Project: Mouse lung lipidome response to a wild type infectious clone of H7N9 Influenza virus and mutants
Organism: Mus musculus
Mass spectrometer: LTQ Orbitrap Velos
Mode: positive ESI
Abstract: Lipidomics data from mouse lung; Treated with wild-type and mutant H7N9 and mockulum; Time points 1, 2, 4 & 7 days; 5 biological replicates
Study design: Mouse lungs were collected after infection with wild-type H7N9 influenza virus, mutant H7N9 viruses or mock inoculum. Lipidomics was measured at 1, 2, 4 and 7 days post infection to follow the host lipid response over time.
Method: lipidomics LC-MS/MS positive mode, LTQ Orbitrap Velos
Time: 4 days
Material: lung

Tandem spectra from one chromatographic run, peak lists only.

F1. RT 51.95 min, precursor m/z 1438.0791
733.594 999
732.588 985
706.595 930
707.552 878
747.590 163
720.652 150
746.651 139
916.724 135
721.596 106
915.677 91
1380.120 85
734.560 58
890.657 54
889.711 52

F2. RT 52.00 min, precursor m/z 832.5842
183.984 999
772.522 159
814.565 151
773.534 72
647.482 66
355.113 56
813.614 55
184.778 41
771.483 32
648.628 25
522.365 19
550.341 18
281.030 14
714.644 14

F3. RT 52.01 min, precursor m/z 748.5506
388.232 999
184.012 288
730.568 269
361.261 231
689.552 72
688.537 71
388.878 51
607.540 47
362.245 17
496.391 16
565.580 16
564.520 14
290.223 11
390.340 10

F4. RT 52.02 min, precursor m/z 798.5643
780.609 999
184.022 848
739.567 270
738.578 219
414.262 193
478.423 91
740.561 86
615.544 72
613.567 57
781.676 49
496.397 38
385.334 36
614.606 30
657.569 27

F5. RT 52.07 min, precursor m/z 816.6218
675.547 999
758.602 691
631.598 404
183.966 170
798.622 130
630.574 48
757.579 41
629.595 32
756.647 29
184.978 23
759.464 18
797.753 17
389.413 17
632.613 13

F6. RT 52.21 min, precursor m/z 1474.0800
742.669 999
758.639 539
716.693 400
808.701 225
1415.140 182
1456.160 145
715.682 127
692.438 120
1349.983 115
824.660 101
754.607 99
759.894 94
666.613 92
873.699 90

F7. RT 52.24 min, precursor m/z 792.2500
650.578 999
651.600 869
743.220 795
505.136 550
757.175 363
431.225 208
504.157 194
503.119 178
742.337 172
281.024 126
649.566 117
521.262 111
357.090 104
447.235 99

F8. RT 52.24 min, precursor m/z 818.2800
503.127 999
429.124 521
741.207 472
281.012 388
755.322 302
445.200 252
676.681 244
371.181 237
355.055 206
519.121 122
677.691 116
740.198 102
341.026 82
633.739 73

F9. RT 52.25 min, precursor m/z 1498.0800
758.708 999
766.608 733
732.655 376
740.754 344
748.877 317
746.706 297
523.631 235
759.789 220
497.395 217
1353.885 210
730.937 202
1439.745 202
706.496 195
1424.293 177

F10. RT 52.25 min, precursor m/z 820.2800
505.099 999
743.146 823
761.530 606
802.574 491
757.259 473
280.996 405
429.014 372
431.160 348
504.189 332
184.070 311
503.137 311
447.227 217
371.097 216
430.101 210

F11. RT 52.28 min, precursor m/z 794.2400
184.073 999
357.068 232
237.079 171
185.078 130
356.071 88
287.007 76
239.075 74
341.018 74
361.027 70
358.067 68
299.059 67
301.058 65
149.046 57
285.009 55

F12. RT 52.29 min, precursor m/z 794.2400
745.073 999
759.267 300
507.096 287
506.111 237
505.093 227
431.120 141
433.176 106
283.011 98
373.141 98
652.654 85
432.185 77
357.016 77
447.186 75
523.140 72

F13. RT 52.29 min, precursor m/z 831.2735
647.500 999
184.073 850
146.982 776
648.505 535
625.518 168
771.496 119
626.520 99
772.496 67
339.288 62
489.238 37
185.077 34
478.331 28
296.776 18
401.886 16

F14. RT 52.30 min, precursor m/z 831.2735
771.544 999
772.541 473
647.582 159
648.554 100
773.209 30
812.701 18
184.066 17
813.646 15

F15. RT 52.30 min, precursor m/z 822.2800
745.065 999
507.123 771
762.555 574
505.127 462
759.088 441
431.067 424
506.179 367
763.615 303
804.709 296
447.117 256
373.134 249
184.080 242
357.182 241
432.132 217

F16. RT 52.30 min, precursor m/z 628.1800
237.079 999
239.076 461
238.080 296
357.067 33
313.096 29
311.098 25
355.070 22
341.305 22
312.099 12
356.070 12

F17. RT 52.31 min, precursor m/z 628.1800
237.053 999
239.070 549
238.032 394
341.337 224
313.081 165
311.076 120
611.284 81
312.123 76
342.288 62
579.101 47
610.501 39
357.127 23
207.069 18
355.111 16

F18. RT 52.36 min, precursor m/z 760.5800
184.001 999
184.988 291
186.012 109
497.382 10

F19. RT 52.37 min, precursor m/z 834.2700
183.996 999
649.535 245
774.617 211
184.973 93
816.683 72
627.583 71
207.031 57
355.062 53
815.743 44
773.540 43
775.496 42
747.431 40
628.605 37
650.495 23

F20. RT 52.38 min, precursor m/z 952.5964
934.693 999
354.155 990
920.711 795
908.528 686
527.474 590
311.703 478
758.583 438
695.341 404
892.624 366
890.522 343
935.404 328
628.860 303
793.890 283
655.625 277

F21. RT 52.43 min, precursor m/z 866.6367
681.635 999
848.670 382
808.638 198
807.672 141
725.722 122
806.726 96
784.704 92
650.520 74
781.646 69
184.071 68
849.806 65
562.432 43
526.269 40
636.423 39

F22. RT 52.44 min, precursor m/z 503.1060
149.045 999
299.062 671
281.051 539
344.976 464
167.056 213
221.084 134
326.966 109
163.016 103
147.066 96
359.029 94
125.000 80
341.019 65
239.095 61
443.257 54

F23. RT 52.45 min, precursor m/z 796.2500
184.073 999
613.480 220
162.956 125
198.088 83
737.461 67
185.076 25
125.000 20
575.495 15
146.982 13
103.885 12
748.690 12

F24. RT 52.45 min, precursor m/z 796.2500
796.253 999
737.510 651
747.219 259
761.211 134
507.130 124
746.583 69
508.125 65
509.112 64
184.005 63
433.100 55
736.534 52
506.139 48
613.526 39
505.125 35

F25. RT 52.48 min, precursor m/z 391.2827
279.114 999
148.958 955
113.073 308
260.986 248
166.971 178
71.072 136
373.296 78
333.318 15

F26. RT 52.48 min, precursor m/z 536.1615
299.062 999
281.052 794
149.045 581
415.037 505
184.073 271
344.977 255
359.029 176
221.084 132
167.056 130
223.064 107
341.018 102
326.966 70
239.095 63
147.066 48

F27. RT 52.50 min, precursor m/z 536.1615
519.083 999
503.129 360
281.036 220
184.021 29
517.654 20
519.834 19
297.105 11
282.071 10

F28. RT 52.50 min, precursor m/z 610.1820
355.070 999
184.073 366
285.010 288
221.085 267
237.079 236
299.062 198
281.051 159
149.045 155
239.095 124
400.985 114
415.037 102
418.995 53
267.000 53
344.976 45

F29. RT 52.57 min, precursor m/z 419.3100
149.023 999
163.016 217
348.971 160
125.000 121
181.027 77
283.264 52
361.015 43
198.047 41
122.019 40
320.990 37
102.941 35

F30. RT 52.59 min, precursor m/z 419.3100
275.113 999
127.048 651
293.091 342
401.275 152
148.967 141
274.217 103
289.108 102
141.082 72
261.154 70
402.066 59
377.211 47
307.098 34
359.150 31
361.114 27

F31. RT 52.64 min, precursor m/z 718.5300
577.553 999
576.636 151
575.613 105
184.023 76
549.521 69
578.251 47
700.510 17

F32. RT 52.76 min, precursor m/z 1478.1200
758.594 999
720.583 811
772.609 135
734.587 98
941.692 58
903.598 57
1419.141 57
759.462 23
843.774 13
721.525 12

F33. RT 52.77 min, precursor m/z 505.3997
487.502 999
460.382 864
184.049 759
283.054 749
417.098 390
488.327 303
280.990 259
469.398 251
282.075 210
442.203 186
489.199 185
486.683 172
463.378 157
445.412 149

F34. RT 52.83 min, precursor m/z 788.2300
647.501 999
184.073 952
164.008 442
745.478 295
625.519 189
120.966 151
603.535 104
185.077 87
186.078 63
339.290 52
463.222 34
665.511 32
145.998 24
441.238 20

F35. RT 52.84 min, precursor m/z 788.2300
647.532 999
745.507 916
603.593 186
184.001 142
665.543 70
371.057 54
770.582 52
744.667 48
728.544 43
355.045 41
746.178 34
445.095 29
729.547 29
769.716 28

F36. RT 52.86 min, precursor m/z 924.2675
889.302 999
429.077 644
355.006 397
864.484 304
445.150 229
300.076 225
526.391 167
478.316 148
504.386 147
906.731 144
887.717 137
888.471 129
865.690 113
266.913 106

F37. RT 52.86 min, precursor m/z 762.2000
184.015 999
185.005 361
621.541 352
719.484 349
186.002 259
373.065 235
371.091 221
355.094 169
357.143 163
447.180 134
356.060 121
372.118 101
431.100 96
744.649 83

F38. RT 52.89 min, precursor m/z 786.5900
184.031 999
185.042 222
743.556 131
645.561 111
186.050 85
727.559 42
768.438 18
502.447 12

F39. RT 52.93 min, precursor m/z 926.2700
891.322 999
429.177 253
447.155 162
890.025 143
355.090 120
357.278 108
431.073 92
430.289 88
342.048 79
780.776 48
267.050 47
651.472 45
595.388 42
223.104 41

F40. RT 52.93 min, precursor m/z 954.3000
355.069 999
429.111 899
431.187 795
891.348 644
890.628 577
430.111 356
281.082 337
357.125 300
371.310 245
341.077 240
669.414 207
356.085 170
503.204 147
372.276 122

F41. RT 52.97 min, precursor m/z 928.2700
893.332 999
431.158 352
430.187 298
892.611 227
746.310 144
355.066 133
357.010 110
432.290 105
891.352 104
433.017 100
449.216 97
670.031 83
520.150 79
580.259 78

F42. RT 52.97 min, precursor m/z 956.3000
893.325 999
355.959 617
431.204 591
357.165 539
432.130 477
430.172 369
281.102 294
373.128 287
343.208 284
429.151 276
892.124 242
358.155 186
833.813 174
283.139 161

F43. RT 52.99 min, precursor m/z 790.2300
649.564 999
605.581 253
184.026 211
648.564 189
746.521 144
747.555 63
503.092 60
741.283 47
772.651 37
355.164 31
429.082 30
371.072 30
550.338 23
755.279 22

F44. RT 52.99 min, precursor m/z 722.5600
184.073 999
185.077 242
186.078 104
125.000 28
146.982 26
598.485 11

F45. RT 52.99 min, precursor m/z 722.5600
184.022 999
185.001 322
598.537 173
185.993 125
362.256 109
364.230 39
704.579 20
359.255 14
597.682 11

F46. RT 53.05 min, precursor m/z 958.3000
432.140 999
895.339 936
434.172 522
358.151 448
357.145 384
431.179 380
447.086 355
356.166 335
939.918 286
433.468 269
430.073 234
343.060 210
355.080 188
344.010 187

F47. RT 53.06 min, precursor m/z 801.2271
184.030 999
782.625 693
783.631 658
660.564 335
742.608 321
741.587 314
659.647 296
743.702 171
629.599 157
757.660 126
185.065 92
740.556 84
226.078 62
758.623 54

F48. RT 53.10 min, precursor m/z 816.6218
675.573 999
758.608 392
631.624 379
184.025 135
798.634 119
757.565 37
630.834 34
676.255 34
797.895 30
756.605 18
629.880 18
773.565 15
184.922 14
633.516 13

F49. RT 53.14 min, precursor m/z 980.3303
430.260 999
429.277 904
503.196 851
281.131 765
882.806 645
618.664 588
963.818 571
505.264 547
656.401 507
674.495 480
919.854 471
723.882 469
921.601 416
945.137 374

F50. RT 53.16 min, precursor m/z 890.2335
706.630 999
806.592 728
873.715 594
831.632 582
872.710 550
790.600 405
835.607 369
355.016 351
603.860 339
781.536 318
705.768 290
780.601 272
809.559 253
832.723 218

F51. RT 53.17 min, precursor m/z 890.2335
705.704 999
830.330 428
807.648 368
872.724 305
831.533 274
808.610 201
634.443 180
802.722 169
754.662 160
706.724 129
863.705 124
353.047 121
805.643 116
873.756 112

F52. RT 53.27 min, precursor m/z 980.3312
429.167 999
962.741 957
281.063 770
962.000 681
503.165 563
780.818 426
920.915 403
963.362 396
839.755 380
340.992 318
656.570 289
355.274 275
944.983 255
801.943 232

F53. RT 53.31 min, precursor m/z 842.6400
657.644 999
783.567 322
701.693 317
656.639 167
824.569 142
184.025 116
305.983 96
655.709 95
659.595 81
784.517 58
782.562 43
825.588 36
636.668 34
658.674 34

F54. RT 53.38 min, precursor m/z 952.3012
429.092 999
355.105 705
371.178 299
889.296 294
503.122 252
281.099 205
445.199 151
341.057 137
267.039 129
519.263 120
934.724 97
888.686 67
297.211 49
651.283 42

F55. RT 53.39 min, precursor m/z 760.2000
184.019 999
184.978 191
371.059 160
355.058 122
186.022 32
429.106 24
266.957 19

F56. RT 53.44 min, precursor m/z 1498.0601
791.616 999
808.551 795
790.734 592
732.719 407
792.808 400
690.785 385
766.718 290
806.556 245
754.630 223
668.853 213
706.613 198
897.570 195
1439.144 181
736.601 180

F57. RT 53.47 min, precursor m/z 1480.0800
759.606 999
721.630 956
760.618 884
722.566 554
720.637 470
758.670 458
746.731 244
734.706 226
733.672 201
747.698 200
773.620 164
1421.256 152
732.712 145
772.711 141

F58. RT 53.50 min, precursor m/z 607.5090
279.284 999
551.349 916
589.535 131
590.599 84
495.364 69
267.233 55
261.306 45
309.298 36
277.231 34
281.248 29
549.450 28
149.129 28
547.610 27
227.225 25

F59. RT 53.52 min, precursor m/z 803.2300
184.035 999
784.708 755
743.534 742
744.620 636
785.757 463
677.676 297
679.448 252
745.731 247
760.431 196
382.177 187
185.038 186
759.562 183
680.442 178
661.558 174

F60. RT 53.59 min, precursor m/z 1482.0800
184.074 999
185.077 160
1297.865 154
1244.004 73
175.843 73
186.076 71
224.170 64
526.888 64
211.793 59
534.623 59
252.304 58
945.113 57
129.060 57
1114.099 57

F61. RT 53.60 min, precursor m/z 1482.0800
748.669 999
760.592 700
723.731 619
722.442 596
762.641 532
759.677 511
761.748 422
733.817 403
734.713 395
1422.364 379
735.531 373
775.551 356
792.631 328
746.667 301

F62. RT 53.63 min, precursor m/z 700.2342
445.096 999
371.056 939
355.041 383
429.057 220
519.112 189
223.052 140
682.607 120
559.582 111
280.992 80
297.118 54
503.095 53
681.841 50
184.105 47
206.996 47

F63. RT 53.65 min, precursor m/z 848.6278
830.565 999
789.579 709
183.996 522
788.688 490
476.456 430
478.361 420
831.777 380
663.741 306
790.570 296
803.911 251
566.298 245
785.773 242
532.299 215
564.320 215

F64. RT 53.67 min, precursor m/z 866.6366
681.636 999
848.545 285
781.641 167
808.682 165
606.521 88
806.481 81
807.664 79
821.571 77
785.782 75
184.064 57
551.445 57
792.948 48
779.662 46
803.785 46

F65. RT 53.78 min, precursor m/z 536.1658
299.062 999
281.052 784
149.045 557
415.038 475
344.977 240
359.030 162
221.085 123
167.056 122
223.064 110
341.019 108
326.966 68
239.095 60
147.066 43
225.043 38

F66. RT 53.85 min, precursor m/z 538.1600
301.059 999
149.045 945
299.062 804
417.035 786
283.049 770
281.052 687
300.063 384
346.974 300
282.052 298
151.042 243
167.056 221
361.027 195
343.016 146
221.085 143

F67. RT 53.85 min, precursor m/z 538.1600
521.111 999
505.145 377
283.018 116
281.048 83
282.024 44
521.752 35
504.222 20
505.764 16

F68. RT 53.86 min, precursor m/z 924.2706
552.318 999
864.634 915
889.279 741
429.108 714
906.607 551
355.256 491
888.510 451
780.483 358
865.688 348
478.359 319
341.037 294
703.498 220
741.857 215
543.378 196

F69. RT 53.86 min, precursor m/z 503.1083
149.045 999
299.062 682
281.052 571
344.977 436
415.038 249
167.056 201
221.084 189
359.029 168
341.018 122
326.965 102
147.066 74
239.095 73
264.269 29
399.005 19

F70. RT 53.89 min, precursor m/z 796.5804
753.536 999
184.000 775
655.543 235
673.565 104
737.498 61
412.230 60
796.575 34
505.245 33
754.583 19
487.241 19
778.601 16
510.361 13
736.514 12
526.350 11

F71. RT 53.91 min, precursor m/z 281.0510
263.249 999
221.120 240
165.080 232
245.217 147
266.987 86
265.115 68
211.873 64
207.061 57
222.151 55
173.018 52
175.224 51
164.082 49
169.092 48
251.032 47

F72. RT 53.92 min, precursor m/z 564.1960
519.177 999
546.557 934
547.370 682
445.135 425
545.512 345
476.111 272
275.186 183
489.532 177
313.250 164
501.444 156
195.144 147
151.090 127
185.104 125
521.309 114

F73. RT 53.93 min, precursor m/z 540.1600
301.059 999
283.049 800
149.045 704
419.034 579
151.042 480
303.057 441
302.060 375
285.046 330
299.062 282
300.063 281
284.050 246
281.052 242
348.972 221
282.052 220

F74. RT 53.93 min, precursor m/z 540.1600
523.129 999
507.114 398
283.022 118
285.059 54
522.254 53
284.020 43
523.733 39
282.018 32
281.029 29
506.183 26

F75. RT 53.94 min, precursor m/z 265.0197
247.091 999
218.864 101
223.144 79
101.137 66
205.000 57
169.102 56
135.035 51
237.228 51
137.955 50
167.123 49
163.030 49
221.186 44
93.103 41
207.116 39

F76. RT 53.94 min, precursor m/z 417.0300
346.975 999
417.035 680
328.964 241
344.978 150
345.978 111
327.967 75
248.984 42
326.965 35
290.921 33
116.042 33
401.267 31
133.959 29
162.090 29

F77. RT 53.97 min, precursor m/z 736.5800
184.074 999
185.077 248
186.078 108
125.000 32

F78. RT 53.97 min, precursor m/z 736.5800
184.048 999
185.021 255
186.013 109
497.402 13

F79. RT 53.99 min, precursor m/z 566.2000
311.140 999
548.460 688
521.391 541
447.255 247
549.583 143
478.351 116
237.080 98
505.702 91
485.479 90
459.270 90
509.511 80
299.340 76
463.546 73
503.136 70

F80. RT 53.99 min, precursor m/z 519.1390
299.062 999
281.052 826
149.045 726
344.977 356
415.037 207
359.029 152
167.056 149
326.966 111
221.085 109
341.018 79
223.064 74
225.044 49
239.095 43
147.065 31

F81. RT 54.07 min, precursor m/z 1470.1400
735.651 999
736.629 584
734.662 532
749.653 134
748.668 98
750.662 79
1411.217 62
918.804 53
919.721 50
917.766 25
820.807 15
737.510 15
859.634 10

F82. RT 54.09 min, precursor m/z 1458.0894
766.704 999
692.664 986
722.803 495
723.665 406
736.722 320
735.582 299
724.752 268
734.761 199
706.454 173
1440.126 148
1399.202 147
780.633 102
742.520 99
716.772 97

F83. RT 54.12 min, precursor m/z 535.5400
299.062 999
281.052 822
415.037 622
149.045 469
359.029 154
344.977 136
221.085 121
341.018 113
503.108 102
167.056 100
223.064 94
239.095 58
326.965 45
147.066 38

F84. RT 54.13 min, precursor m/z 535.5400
519.101 999
503.128 420
281.039 286
519.824 42
503.783 17
281.690 16
298.976 12

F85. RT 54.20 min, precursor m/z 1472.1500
184.073 999
185.077 205
186.078 111
125.000 42
736.576 20
737.579 17
98.984 16
198.089 15
735.575 13
187.081 12

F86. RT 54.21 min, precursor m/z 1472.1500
736.634 999
735.635 730
737.594 682
738.579 255
734.630 233
750.646 160
749.603 117
751.620 98
1413.182 71
919.679 65
920.710 57
752.626 39
918.745 34
748.593 30

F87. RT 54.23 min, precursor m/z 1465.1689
917.695 999
734.627 761
731.657 607
748.629 97
917.075 70
745.673 36
1406.210 25
914.823 23
918.361 23
713.723 19
837.752 19
730.688 18
735.478 17
732.564 16

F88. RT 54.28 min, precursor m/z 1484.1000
750.629 999
734.649 608
749.605 478
748.707 276
735.647 207
736.615 138
737.615 70
751.504 64
764.621 59
718.667 56
763.728 54
933.799 52
1425.121 49
917.836 36

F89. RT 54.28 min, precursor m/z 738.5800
184.073 999
186.078 469
185.077 440
187.081 112
125.000 42
188.082 20
127.004 18

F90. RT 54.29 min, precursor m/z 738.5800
184.046 999
186.034 582
185.029 528
187.021 134
679.567 76
188.039 31
499.450 21
500.441 16
481.400 14
480.424 11

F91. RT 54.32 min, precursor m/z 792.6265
651.567 999
183.980 500
734.564 471
733.628 29
607.643 26
652.576 22
184.780 20
735.475 17
552.420 16
526.397 15
774.594 13
732.766 11
